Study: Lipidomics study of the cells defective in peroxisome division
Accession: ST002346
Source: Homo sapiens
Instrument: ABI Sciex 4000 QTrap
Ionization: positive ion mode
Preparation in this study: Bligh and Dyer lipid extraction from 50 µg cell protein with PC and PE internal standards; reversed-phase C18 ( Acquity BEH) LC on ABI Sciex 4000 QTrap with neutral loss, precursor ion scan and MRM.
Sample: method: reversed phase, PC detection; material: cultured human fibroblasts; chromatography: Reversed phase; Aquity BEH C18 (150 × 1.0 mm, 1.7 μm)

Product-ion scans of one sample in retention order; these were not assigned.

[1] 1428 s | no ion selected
895.1 100
582.3 50

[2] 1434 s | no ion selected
649.8 100

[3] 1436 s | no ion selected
820.7 100

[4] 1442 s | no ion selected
641.0 100

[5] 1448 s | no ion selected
821.9 100

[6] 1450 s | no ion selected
636.5 100

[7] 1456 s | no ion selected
740.9 100

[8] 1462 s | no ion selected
638.5 100
666.8 100

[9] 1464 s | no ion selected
648.5 100
685.9 100

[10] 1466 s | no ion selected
450.4 100
734.4 100

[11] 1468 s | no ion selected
678.9 100

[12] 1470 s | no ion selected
660.8 100
692.7 50
